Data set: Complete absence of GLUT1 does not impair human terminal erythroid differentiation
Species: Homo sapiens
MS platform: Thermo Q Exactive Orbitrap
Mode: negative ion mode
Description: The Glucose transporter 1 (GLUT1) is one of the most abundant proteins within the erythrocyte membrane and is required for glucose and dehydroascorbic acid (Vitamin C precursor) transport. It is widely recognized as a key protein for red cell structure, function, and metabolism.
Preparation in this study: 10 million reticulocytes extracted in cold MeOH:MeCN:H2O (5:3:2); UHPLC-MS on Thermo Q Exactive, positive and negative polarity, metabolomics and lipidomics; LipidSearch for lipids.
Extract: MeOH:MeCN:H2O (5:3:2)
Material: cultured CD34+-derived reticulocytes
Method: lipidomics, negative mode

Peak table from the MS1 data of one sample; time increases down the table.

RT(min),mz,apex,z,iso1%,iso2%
0.04,200.0927,1.1e4,-,-,-
0.06,156.0768,1.0e4,-,-,-
0.06,282.1461,9.4e3,-,-,-
0.06,179.1181,8.1e3,-,-,-
0.06,217.0135,8.9e3,-,-,-
0.06,235.1086,8.7e3,-,-,-
0.06,241.1444,8.2e3,-,-,-
0.08,279.1463,9.9e3,-,-,-
0.08,876.1462,1.1e4,-,-,-
0.08,288.1817,8.5e3,-,-,-
0.08,132.8990,8.0e3,-,-,-
0.09,235.9783,4.0e4,-,-,-
0.09,209.1040,1.0e4,-,-,-
0.09,282.2518,9.8e3,-,-,-
0.09,133.0759,8.8e3,-,-,-
0.10,158.0894,1.1e4,-,-,-
0.10,232.1199,1.0e4,-,-,-
0.10,197.0818,8.0e3,-,-,-
0.10,141.0544,1.2e4,-,-,-
0.10,817.1570,1.2e4,-,-,-
0.10,301.1444,1.0e4,-,-,-
0.12,162.0187,9.7e3,-,-,-
0.13,165.9341,9.5e3,-,-,-
0.14,233.1292,1.1e4,-,-,-
0.14,150.8885,1.1e4,-,-,-
0.14,150.0743,9.5e3,-,-,-
0.14,182.1178,9.3e3,-,-,-
0.14,209.1040,8.7e3,-,-,-
0.15,212.1401,1.0e4,-,-,-
0.16,141.0546,1.3e4,-,-,-
0.16,295.2279,1.0e4,-,-,-
0.16,254.1510,1.0e4,-,-,-
0.16,294.1820,9.1e3,-,-,-
0.16,346.0558,9.1e3,-,-,-
0.17,251.1289,1.0e4,-,-,-
0.17,322.1774,9.6e3,-,-,-
0.17,184.1165,9.3e3,-,-,-
0.17,201.1238,8.1e3,-,-,-
0.17,161.0823,1.0e4,-,-,-
0.17,142.0399,9.6e3,-,-,-
0.17,149.0458,9.3e3,-,-,-
0.18,219.0882,1.2e4,-,-,-
0.18,316.9789,1.0e4,-,-,-
0.18,218.9579,9.5e3,-,-,-
0.19,173.0923,1.3e4,-,-,-
0.19,128.0704,1.2e4,-,-,-
0.32,158.9879,1.4e5,-,-,-
0.32,442.9924,1.2e5,-,-,-
0.35,181.0085,1.1e5,-,-,-
0.35,141.0520,1.0e5,-,-,-
0.38,162.0478,1.2e5,-,-,-
0.38,212.8863,6.9e4,-,-,-
0.38,136.9163,5.7e4,-,-,-
0.39,343.1057,9.0e4,-,-,-
0.39,130.0399,5.8e4,-,-,-
0.39,447.0346,5.5e4,-,-,-
0.39,222.1244,5.0e4,-,-,-
0.40,223.0753,9.7e4,-,-,-
0.40,335.0895,9.0e4,-,-,-
0.40,180.0586,3.9e4,-,-,-
0.40,211.1333,8.7e4,-,-,-
0.40,159.9745,5.3e4,-,-,-
0.40,134.0460,4.8e4,-,-,-
0.40,231.0902,4.4e4,-,-,-
0.41,264.1582,1.0e5,-,-,-
0.41,324.1791,9.9e4,-,-,-
0.41,322.0690,8.9e4,-,-,-
0.41,184.9848,6.5e4,-,-,-
0.41,239.0704,4.2e4,-,-,-
0.41,205.0169,3.8e4,-,-,-
0.41,480.9850,3.2e4,-,-,-
0.42,354.0613,6.7e4,-,-,-
0.42,131.0814,3.3e4,-,-,-
0.43,129.0908,1.4e5,-,-,-
0.43,283.0286,1.3e5,-,-,-
0.43,136.0392,8.2e4,-,-,-
0.43,211.0942,6.0e4,-,-,-
0.43,221.0598,3.5e4,-,-,-
0.43,152.0342,3.5e4,-,-,-
0.43,241.1444,3.0e4,-,-,-
0.44,267.0656,1.4e5,-,-,-
0.44,158.9380,1.4e5,-,-,-
0.44,166.9927,3.1e4,-,-,-
0.44,239.1398,2.8e4,-,-,-
0.44,305.0686,2.8e4,-,-,-
0.44,197.0216,2.7e4,-,-,-
0.45,209.1540,7.5e4,-,-,-
0.45,253.1446,4.9e4,-,-,-
0.45,251.1289,2.2e4,-,-,-
0.46,237.1125,3.4e4,-,-,-
0.46,427.0256,2.9e4,-,-,-
0.46,214.0481,2.0e4,-,-,-
0.47,237.1491,7.1e4,-,-,-
0.47,291.1844,2.9e4,-,-,-
0.47,189.0388,2.2e4,-,-,-
0.48,243.0999,7.0e4,-,-,-
0.48,299.0062,6.9e4,-,-,-
0.48,176.9801,6.5e4,-,-,-
0.48,279.0768,5.9e4,-,-,-
0.48,151.0389,4.6e4,-,-,-
